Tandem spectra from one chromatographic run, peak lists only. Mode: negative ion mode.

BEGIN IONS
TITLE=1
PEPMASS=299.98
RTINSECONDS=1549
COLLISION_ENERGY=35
207.06 11
208.01 19
231.84 16
237.10 8
253.17 34
254.03 100
256.01 18
263.63 6
269.96 5
281.93 53
283.08 49
284.01 27
END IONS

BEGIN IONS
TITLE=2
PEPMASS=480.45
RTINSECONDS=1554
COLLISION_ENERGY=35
331.21 20
381.01 24
426.75 19
433.92 100
435.83 19
438.79 18
461.37 97
462.15 14
465.26 33
END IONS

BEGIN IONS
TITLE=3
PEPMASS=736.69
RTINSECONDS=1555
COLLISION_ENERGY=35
690.70 58
706.75 50
721.86 43
727.19 100
END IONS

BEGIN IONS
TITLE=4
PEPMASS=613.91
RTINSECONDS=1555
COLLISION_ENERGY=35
461.58 18
504.03 60
522.74 90
524.98 41
525.91 44
545.78 38
554.94 74
567.93 44
570.28 22
595.93 70
599.96 100
END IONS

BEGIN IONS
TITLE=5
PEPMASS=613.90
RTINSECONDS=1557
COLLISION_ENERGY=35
454.46 14
523.95 49
529.98 32
545.69 20
567.71 36
569.79 35
572.83 9
579.61 100
590.19 14
595.67 15
596.58 59
598.82 11
END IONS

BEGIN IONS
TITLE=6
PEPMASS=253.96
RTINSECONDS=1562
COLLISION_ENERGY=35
207.07 51
208.00 100
209.08 5
209.87 4
235.31 4
236.00 48
END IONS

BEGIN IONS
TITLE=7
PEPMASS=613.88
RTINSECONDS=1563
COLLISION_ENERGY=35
412.61 19
481.61 17
550.22 34
567.70 98
569.73 38
590.39 100
595.89 95
END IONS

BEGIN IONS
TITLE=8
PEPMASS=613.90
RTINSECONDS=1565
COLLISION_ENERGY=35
551.05 15
560.18 25
567.30 36
568.08 13
570.01 15
575.78 18
590.79 28
594.98 80
595.95 100
604.82 46
END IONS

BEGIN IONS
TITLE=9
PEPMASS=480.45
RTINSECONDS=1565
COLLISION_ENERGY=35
406.31 13
412.90 31
421.89 32
433.99 90
435.17 56
436.53 18
443.20 39
457.53 63
461.94 18
463.02 100
470.55 73
END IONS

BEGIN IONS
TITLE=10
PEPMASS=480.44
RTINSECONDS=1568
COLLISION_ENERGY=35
332.88 11
388.08 12
391.05 17
412.71 17
417.64 15
419.12 15
433.91 79
435.71 14
436.44 34
444.09 8
457.49 100
462.09 27
462.73 13
465.85 59
471.50 8
END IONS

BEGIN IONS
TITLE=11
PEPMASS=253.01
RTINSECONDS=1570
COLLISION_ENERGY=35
207.00 100
END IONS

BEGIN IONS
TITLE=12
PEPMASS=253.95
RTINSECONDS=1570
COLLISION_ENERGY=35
120.11 3
165.19 4
185.12 6
207.02 100
208.00 99
209.16 3
210.19 9
230.89 4
236.00 74
END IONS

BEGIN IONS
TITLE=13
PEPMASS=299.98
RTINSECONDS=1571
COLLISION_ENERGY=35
207.07 41
208.06 22
253.38 63
254.08 100
256.06 12
263.26 10
280.14 8
281.24 21
281.97 74
282.91 23
284.13 35
END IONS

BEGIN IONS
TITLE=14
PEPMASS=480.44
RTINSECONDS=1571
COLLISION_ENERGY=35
391.79 87
411.31 48
433.93 100
434.65 33
436.38 31
448.44 44
458.18 26
461.64 42
463.08 20
471.11 48
END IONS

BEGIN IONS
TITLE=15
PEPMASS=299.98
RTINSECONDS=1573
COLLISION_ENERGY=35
207.09 23
208.06 34
210.11 5
211.48 7
253.02 16
254.07 100
281.34 14
282.17 34
282.85 5
284.17 28
284.85 5
END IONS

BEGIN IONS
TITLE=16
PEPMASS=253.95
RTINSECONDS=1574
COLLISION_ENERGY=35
206.91 87
208.05 100
208.93 3
209.94 11
236.02 77
238.91 6
239.82 3
END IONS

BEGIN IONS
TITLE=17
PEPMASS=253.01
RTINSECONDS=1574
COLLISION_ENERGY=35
207.07 100
209.12 5
END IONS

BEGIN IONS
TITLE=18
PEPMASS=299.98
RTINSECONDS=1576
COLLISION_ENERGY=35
164.13 5
206.94 74
208.18 7
229.00 5
253.11 40
254.04 100
255.67 4
256.58 9
268.84 4
272.00 6
273.07 10
279.67 14
281.42 32
282.07 45
282.98 64
284.03 20
291.26 9
299.64 23
END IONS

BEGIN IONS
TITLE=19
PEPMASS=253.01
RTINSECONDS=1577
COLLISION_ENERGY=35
207.00 100
END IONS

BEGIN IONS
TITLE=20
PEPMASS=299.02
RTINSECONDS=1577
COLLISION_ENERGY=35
207.08 10
253.01 100
280.96 5
282.96 14
END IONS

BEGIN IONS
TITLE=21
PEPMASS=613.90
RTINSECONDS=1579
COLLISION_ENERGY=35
558.57 27
567.87 9
570.14 77
581.80 100
596.05 42
606.66 30
613.60 22
END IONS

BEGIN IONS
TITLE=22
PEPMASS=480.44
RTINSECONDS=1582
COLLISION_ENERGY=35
294.00 16
346.30 9
392.71 14
412.90 14
433.98 19
435.00 24
435.61 39
436.81 100
452.04 20
452.65 23
453.83 24
461.38 27
462.05 68
463.02 18
END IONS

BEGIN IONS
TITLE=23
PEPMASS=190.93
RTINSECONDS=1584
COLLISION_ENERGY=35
146.86 100
172.96 4
END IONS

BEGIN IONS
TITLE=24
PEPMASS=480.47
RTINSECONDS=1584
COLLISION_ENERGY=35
268.22 27
334.01 9
335.07 14
336.48 12
349.76 26
407.00 18
407.89 16
412.86 10
433.36 22
434.02 9
434.71 56
435.79 14
444.30 20
448.35 15
457.61 18
462.43 100
465.74 24
472.00 25
END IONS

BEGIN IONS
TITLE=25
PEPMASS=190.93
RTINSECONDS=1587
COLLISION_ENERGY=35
146.95 100
END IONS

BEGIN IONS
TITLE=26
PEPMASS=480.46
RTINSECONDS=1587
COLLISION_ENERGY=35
249.01 18
291.16 23
333.63 20
334.84 100
384.17 27
389.63 16
390.52 31
391.19 18
395.08 25
410.68 35
418.18 14
422.68 15
434.16 22
436.34 88
457.39 45
462.13 79
462.79 44
465.86 44
END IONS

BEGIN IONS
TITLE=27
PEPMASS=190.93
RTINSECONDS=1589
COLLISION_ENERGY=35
146.91 100
END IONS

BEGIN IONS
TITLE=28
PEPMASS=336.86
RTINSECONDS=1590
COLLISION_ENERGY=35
146.79 5
167.99 4
190.86 53
207.09 4
234.85 4
262.81 9
291.14 23
292.90 100
317.04 4
319.04 19
END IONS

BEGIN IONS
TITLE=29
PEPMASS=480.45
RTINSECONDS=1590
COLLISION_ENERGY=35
334.81 52
374.31 12
391.80 44
393.04 22
406.97 40
422.34 16
433.86 45
435.15 91
436.10 15
437.84 14
461.99 100
462.83 23
464.10 28
END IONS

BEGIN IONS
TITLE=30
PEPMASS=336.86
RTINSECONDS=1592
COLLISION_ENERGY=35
146.89 8
190.95 34
292.84 100
319.06 7
END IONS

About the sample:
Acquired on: LTQ-FT (Thermo Fisher Scientific)
Run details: blank or medium control
Study: LC-MS analysis of parsley
